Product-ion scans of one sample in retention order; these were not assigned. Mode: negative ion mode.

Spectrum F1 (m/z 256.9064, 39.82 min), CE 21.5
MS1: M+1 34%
mz:198.8639 ab:1000
mz:210.9496 ab:48
mz:99.9244 ab:30
mz:228.9595 ab:26

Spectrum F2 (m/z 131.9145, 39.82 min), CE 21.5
mz:115.9194 ab:1000
mz:100.9322 ab:61
mz:99.9243 ab:51

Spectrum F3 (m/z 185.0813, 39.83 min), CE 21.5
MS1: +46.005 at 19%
mz:141.0910 ab:1000
mz:185.0815 ab:759
mz:156.8939 ab:622
mz:140.8992 ab:310
mz:125.0963 ab:307
mz:123.0800 ab:178
mz:99.9244 ab:119
mz:138.8892 ab:84
mz:167.0708 ab:77
mz:80.9528 ab:71
mz:142.0943 ab:70
mz:116.9272 ab:68
mz:147.8938 ab:57

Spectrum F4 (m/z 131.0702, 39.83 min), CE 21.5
mz:113.9249 ab:1000
mz:87.0437 ab:453
mz:99.9243 ab:298
mz:131.0702 ab:175
mz:85.0644 ab:150
mz:98.9378 ab:56
mz:69.0329 ab:42
mz:113.0237 ab:37
mz:85.8666 ab:31

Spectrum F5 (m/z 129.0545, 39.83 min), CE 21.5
mz:85.0280 ab:1000
mz:99.9244 ab:943
mz:101.0228 ab:326
mz:129.0547 ab:293
mz:84.9372 ab:267
mz:66.9311 ab:169

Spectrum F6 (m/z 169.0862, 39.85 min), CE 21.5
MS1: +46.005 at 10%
mz:125.0959 ab:1000
mz:169.0858 ab:435
mz:71.0488 ab:83
mz:125.0594 ab:74
mz:97.0645 ab:54
mz:94.0975 ab:32

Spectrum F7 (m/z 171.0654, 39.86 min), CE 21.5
mz:127.0753 ab:1000
mz:171.0656 ab:260
mz:127.1117 ab:114
mz:109.0642 ab:76

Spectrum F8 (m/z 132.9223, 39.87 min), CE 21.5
mz:115.9194 ab:1000
mz:132.9222 ab:197
mz:100.9322 ab:98
mz:116.9195 ab:48

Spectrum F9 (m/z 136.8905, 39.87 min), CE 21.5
mz:136.8906 ab:1000
mz:93.0332 ab:94
mz:50.0140 ab:12

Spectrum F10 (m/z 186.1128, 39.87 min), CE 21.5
mz:186.1127 ab:1000
mz:125.0959 ab:691
mz:158.8920 ab:77
mz:142.8967 ab:49
mz:99.9241 ab:41
mz:142.0940 ab:33
mz:138.9094 ab:26
mz:162.1111 ab:23
mz:120.1632 ab:21

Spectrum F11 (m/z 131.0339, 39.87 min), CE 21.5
mz:113.9249 ab:1000
mz:87.0437 ab:327
mz:99.9243 ab:288
mz:131.0338 ab:177
mz:85.0642 ab:108
mz:113.0225 ab:38
mz:77.0214 ab:31

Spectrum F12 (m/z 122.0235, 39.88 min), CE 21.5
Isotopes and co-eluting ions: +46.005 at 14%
mz:122.0236 ab:1000
mz:94.0284 ab:462
mz:70.9303 ab:336
mz:95.0124 ab:83

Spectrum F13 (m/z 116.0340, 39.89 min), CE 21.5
mz:99.9243 ab:1000
mz:100.9245 ab:50

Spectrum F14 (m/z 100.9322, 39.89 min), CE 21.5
mz:100.9322 ab:1000
mz:99.9244 ab:262
mz:100.9247 ab:210
mz:100.9660 ab:9
mz:100.9020 ab:6

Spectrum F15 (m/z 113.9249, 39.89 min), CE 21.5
mz:113.9249 ab:1000
mz:97.9299 ab:128
mz:68.9942 ab:101
mz:69.9976 ab:90
mz:70.0283 ab:6

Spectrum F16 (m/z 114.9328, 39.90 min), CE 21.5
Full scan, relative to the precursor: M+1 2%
mz:114.9327 ab:1000
mz:99.9244 ab:976
mz:97.9300 ab:104
mz:68.9943 ab:23

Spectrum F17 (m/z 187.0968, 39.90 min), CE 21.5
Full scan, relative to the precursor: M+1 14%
mz:187.0969 ab:1000
mz:125.0959 ab:508
mz:159.8931 ab:45
mz:158.8923 ab:38
mz:143.8978 ab:30
mz:126.0991 ab:22
mz:142.8972 ab:20
mz:99.9243 ab:17
mz:169.0863 ab:15
mz:115.9189 ab:12
mz:143.1066 ab:10

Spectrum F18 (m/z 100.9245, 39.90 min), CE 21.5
mz:100.9247 ab:1000
mz:70.9943 ab:52
mz:70.9984 ab:23

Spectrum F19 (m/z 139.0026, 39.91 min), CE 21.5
mz:139.0033 ab:1000
mz:111.0075 ab:613
mz:117.8895 ab:149
mz:78.9580 ab:135

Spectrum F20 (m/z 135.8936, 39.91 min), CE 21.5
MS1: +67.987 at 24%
mz:135.8936 ab:1000
mz:99.9245 ab:60
mz:125.1528 ab:32
mz:54.0634 ab:31
mz:66.0284 ab:30

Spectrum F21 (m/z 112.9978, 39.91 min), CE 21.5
mz:68.9943 ab:1000

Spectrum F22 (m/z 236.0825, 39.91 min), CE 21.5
mz:178.0400 ab:1000
mz:176.0245 ab:831
mz:103.9187 ab:588
mz:91.9300 ab:383
mz:236.0830 ab:378
mz:145.9302 ab:363
mz:199.8503 ab:272
mz:87.9238 ab:267
mz:174.0092 ab:257
mz:190.9282 ab:193
mz:165.1461 ab:164

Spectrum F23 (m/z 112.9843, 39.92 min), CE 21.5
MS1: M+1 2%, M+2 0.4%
mz:68.9943 ab:1000
mz:112.9843 ab:86

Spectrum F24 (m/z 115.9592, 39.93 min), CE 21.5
mz:99.9244 ab:1000
mz:115.9612 ab:55

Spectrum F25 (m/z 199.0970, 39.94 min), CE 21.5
mz:199.0968 ab:1000
mz:110.9418 ab:789
mz:155.1069 ab:668
mz:97.9299 ab:499
mz:155.8920 ab:475
mz:99.9243 ab:430
mz:156.8934 ab:405
mz:70.8774 ab:399
mz:96.9247 ab:370
mz:152.9147 ab:368
mz:154.8946 ab:361
mz:111.0799 ab:204
mz:108.9251 ab:157
mz:120.1635 ab:140

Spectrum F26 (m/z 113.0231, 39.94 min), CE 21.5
mz:68.9943 ab:1000

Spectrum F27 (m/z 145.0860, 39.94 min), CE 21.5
mz:115.9194 ab:1000
mz:100.9322 ab:826
mz:116.9195 ab:103
mz:101.9321 ab:77
mz:99.9244 ab:55
mz:70.9820 ab:52
mz:116.9272 ab:48
mz:101.0592 ab:28

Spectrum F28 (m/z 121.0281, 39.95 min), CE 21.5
mz:121.0281 ab:1000
mz:94.0285 ab:139
mz:96.8918 ab:31
mz:115.0800 ab:31

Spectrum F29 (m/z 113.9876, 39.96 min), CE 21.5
mz:97.9299 ab:1000
mz:68.9942 ab:783
mz:69.9976 ab:681
mz:113.9876 ab:121
mz:102.8867 ab:47

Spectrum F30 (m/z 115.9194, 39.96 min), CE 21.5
mz:115.9194 ab:1000
mz:99.9244 ab:110
mz:70.9952 ab:11
mz:70.9994 ab:6

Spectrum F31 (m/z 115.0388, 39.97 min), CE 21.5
mz:99.9243 ab:1000
mz:97.9299 ab:85
mz:71.0863 ab:43
mz:68.9941 ab:33

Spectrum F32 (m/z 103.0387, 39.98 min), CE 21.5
mz:57.0331 ab:1000
mz:100.9245 ab:657
mz:103.0387 ab:629
mz:99.9242 ab:336

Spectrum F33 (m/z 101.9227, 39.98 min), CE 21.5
mz:99.9244 ab:1000
mz:101.9227 ab:592

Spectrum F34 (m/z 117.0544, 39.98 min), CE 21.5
mz:99.9243 ab:1000
mz:100.9244 ab:176
mz:73.0277 ab:53

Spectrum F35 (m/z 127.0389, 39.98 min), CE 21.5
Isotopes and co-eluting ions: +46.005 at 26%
mz:70.9160 ab:1000
mz:83.0488 ab:967
mz:70.9117 ab:921
mz:127.0388 ab:799
mz:62.0538 ab:272

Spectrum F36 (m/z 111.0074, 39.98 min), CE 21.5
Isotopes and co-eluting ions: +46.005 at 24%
mz:111.0072 ab:1000
mz:67.0175 ab:219
mz:83.0124 ab:200

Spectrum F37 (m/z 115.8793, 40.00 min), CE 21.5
mz:99.9243 ab:1000
mz:69.7538 ab:275

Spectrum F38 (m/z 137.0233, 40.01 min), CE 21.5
mz:93.0333 ab:1000
mz:137.0232 ab:1000
mz:99.9243 ab:219
mz:127.8348 ab:149

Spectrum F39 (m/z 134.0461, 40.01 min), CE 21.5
mz:116.9194 ab:1000
mz:134.0460 ab:287
mz:117.9172 ab:179
mz:101.9325 ab:60
mz:115.9194 ab:29
mz:99.9243 ab:27
mz:117.9245 ab:27

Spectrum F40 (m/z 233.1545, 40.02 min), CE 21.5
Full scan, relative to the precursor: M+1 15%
mz:233.1543 ab:1000
mz:188.9420 ab:17
mz:71.0085 ab:9

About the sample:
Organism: Solanum lycopersicum
Acquired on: Thermo Q Exactive Plus Orbitrap
Sample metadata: treatment: hypoxia (48 h waterlogging); method: C30 reversed phase, negative mode; strain: Moneymaker; extract: isopropanol/chloroform/methanol lipid extraction; material: roots
Data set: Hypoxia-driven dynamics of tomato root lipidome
